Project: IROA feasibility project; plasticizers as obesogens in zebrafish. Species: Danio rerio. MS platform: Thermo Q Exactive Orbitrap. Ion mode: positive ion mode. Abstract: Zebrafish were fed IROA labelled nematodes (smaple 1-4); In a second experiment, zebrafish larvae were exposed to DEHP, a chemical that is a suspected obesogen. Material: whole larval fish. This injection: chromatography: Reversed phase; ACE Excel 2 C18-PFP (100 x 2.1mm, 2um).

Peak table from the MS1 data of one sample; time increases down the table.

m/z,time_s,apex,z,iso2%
219.075,444,1.1e5,-,-
194.067,444,8.3e4,-,-
218.066,444,8.1e4,-,-
199.041,444,6.9e4,-,-
254.088,444,5.9e4,-,-
108.518,444,5.8e4,-,-
113.036,444,5.6e4,-,-
137.515,444,5.1e4,-,-
292.544,444,4.6e4,-,-
178.543,444,4.5e4,-,-
201.620,444,1.2e5,2,-
174.516,444,5.4e4,-,-
97.029,444,4.6e4,-,-
302.194,444,1.2e5,1,-
222.148,445,1.0e5,-,-
88.076,445,1.4e5,-,-
198.120,445,5.0e4,-,-
90.507,445,4.3e4,-,-
73.532,446,5.2e4,-,-
280.127,446,4.2e4,-,-
130.509,447,4.6e4,-,-
83.037,447,6.4e4,-,-
113.096,447,4.5e4,-,-
319.136,447,4.3e4,-,-
314.179,448,5.3e4,-,-
144.992,448,5.7e4,-,-
89.507,448,1.7e5,-,-
228.133,449,9.3e4,-,-
337.150,449,6.5e4,1,-
90.521,449,7.3e4,-,-
460.719,449,5.2e4,2,-
222.076,449,4.2e4,-,-
223.107,449,3.3e5,1,-
139.018,449,8.6e4,-,-
111.522,449,4.5e4,-,-
244.129,449,6.6e4,-,-
102.061,449,4.3e4,-,-
299.146,450,4.5e4,-,-
136.112,450,4.4e4,-,-
83.037,451,6.6e4,-,-
170.081,451,5.4e4,-,-
96.526,451,4.5e4,-,-
197.078,451,8.0e4,-,-
99.044,451,4.7e4,-,-
109.022,452,7.6e4,-,-
157.086,452,4.5e4,-,-
218.984,452,5.3e4,-,-
349.183,452,1.3e5,1,-
327.200,452,9.0e4,1,-
239.125,452,4.6e4,-,-
159.065,452,6.3e4,-,-
171.065,453,9.7e4,-,-
244.128,453,1.6e5,-,-
236.110,453,7.8e4,-,-
150.120,453,7.2e4,-,-
220.116,453,1.5e5,1,-
132.102,453,9.7e4,-,-
138.122,453,9.6e4,-,-
228.133,454,3.0e5,-,-
90.521,454,8.4e4,-,-
313.162,454,5.2e4,-,-
116.107,454,4.9e4,-,-
102.006,454,4.8e4,-,-
196.037,454,9.9e4,2,-
207.545,454,6.5e4,-,-
316.065,454,5.5e4,-,-
151.086,454,4.7e4,-,-
117.091,455,1.1e5,-,-
186.019,455,5.6e4,-,-
187.032,455,4.8e4,-,-
194.175,455,1.5e5,-,-
123.554,455,6.8e4,-,-
109.522,455,5.4e4,-,-
83.536,455,8.4e4,-,-
90.550,455,7.7e4,-,-
230.150,455,5.4e4,-,-
70.514,455,4.4e4,-,-
215.125,456,8.5e4,-,-
243.182,456,4.5e4,2,-
73.065,456,1.2e5,-,-
131.106,456,1.1e5,-,-
166.144,456,8.0e4,-,-
152.947,456,4.8e4,-,-
209.078,457,1.5e5,1,-
90.507,457,4.9e4,-,-
154.052,457,4.5e4,-,-
109.065,457,4.1e4,-,-
169.086,457,3.5e5,1,-
204.122,457,8.2e4,-,-
166.097,457,6.0e4,-,-
102.061,457,5.1e4,-,-
171.065,458,4.6e4,-,-
195.099,458,4.3e4,-,-
90.507,458,5.6e4,-,-
257.147,458,5.0e4,-,-
225.109,458,4.8e4,-,-
313.162,459,1.7e5,-,-
99.014,459,1.2e5,-,-
75.029,459,5.9e4,-,-
84.064,459,2.4e5,-,-
113.036,459,9.4e4,-,-
144.048,459,8.7e4,-,-
264.141,459,8.4e4,-,-
133.084,459,7.1e4,-,-
81.014,459,5.2e4,-,-
193.100,459,2.2e5,-,-
209.042,459,8.9e4,-,-
358.204,459,8.2e4,-,-
130.065,459,6.7e4,-,-
91.542,459,6.6e4,-,-
252.078,459,6.2e4,-,-
130.966,459,3.3e5,-,-
415.224,459,3.2e5,1,-
119.071,459,3.0e5,-,-
148.057,459,2.8e5,-,-
89.507,459,2.4e5,-,-
147.100,459,2.3e5,-,-
117.057,459,1.9e5,-,-
200.104,459,1.9e5,-,-
292.067,459,1.7e5,-,-
91.524,459,1.5e5,-,-
395.410,459,1.5e5,-,-
173.079,459,1.0e5,-,-
229.092,459,7.6e4,-,-
98.515,459,4.7e4,-,-
300.086,459,3.2e5,-,-
153.106,459,3.0e5,-,-
246.073,459,2.9e5,-,-
132.809,459,2.6e5,-,-
227.080,459,2.5e5,-,-
153.054,459,2.2e5,-,-
163.095,459,2.1e5,-,-
181.097,459,1.8e5,-,-
422.237,459,1.5e5,-,-
260.098,459,1.5e5,-,-
146.091,459,1.4e5,-,-
453.241,459,1.3e5,-,-
224.111,459,1.2e5,-,-
445.222,459,1.2e5,-,-
79.520,459,1.0e5,-,-
146.060,459,9.7e4,-,-
154.087,459,9.6e4,-,-
119.013,459,9.3e4,-,-
168.571,459,2.7e5,-,-
197.102,459,2.0e5,-,-
114.073,459,1.9e5,-,-
124.083,459,1.8e5,-,-
420.223,459,1.5e5,-,-
75.030,459,1.5e5,-,-
119.090,459,1.3e5,-,-
168.121,459,1.2e5,-,-
235.106,459,1.2e5,-,-
152.099,459,1.1e5,-,-
215.802,459,1.1e5,-,-
461.189,459,9.6e4,-,-
117.066,459,8.3e4,-,-
140.107,459,7.6e4,-,-
124.080,459,4.4e4,-,-
76.030,460,3.2e5,-,-
430.259,460,2.4e5,-,-
232.130,460,2.3e5,-,-
211.117,460,1.5e5,-,-
138.091,460,9.2e4,-,-
164.562,460,9.1e4,-,-
183.140,460,8.1e4,-,-
227.129,460,1.8e5,-,-
268.127,460,1.1e5,-,-
469.206,460,9.0e4,-,-
193.143,460,6.0e4,-,-
108.536,460,1.9e5,-,-
145.554,460,7.0e4,-,-
84.058,460,6.5e4,-,-
111.541,460,2.7e5,-,-
101.528,460,2.1e5,-,-
89.507,460,1.8e5,-,-
99.014,460,1.1e5,-,-
168.093,460,7.2e4,-,-
256.088,460,5.0e4,-,-
100.529,460,6.6e4,-,-
225.109,460,4.3e4,-,-
244.129,461,1.1e5,-,-
108.518,461,7.5e4,-,-
97.028,461,6.3e4,-,-
194.175,461,6.1e4,-,-
104.045,461,4.2e4,-,-
77.999,461,7.2e4,-,-
236.111,461,5.8e4,-,-
74.060,461,1.6e5,-,-
90.506,461,6.1e4,-,-
190.993,461,5.9e4,-,-
257.147,461,5.4e4,-,-
159.970,461,5.2e4,-,-
99.014,462,9.8e4,-,-
281.135,462,7.5e4,-,-
83.037,462,6.6e4,-,-
90.503,462,8.6e4,-,-
388.253,463,2.8e5,1,-
124.076,463,2.0e5,1,-
264.142,463,1.1e5,1,-
371.226,463,7.2e4,1,-
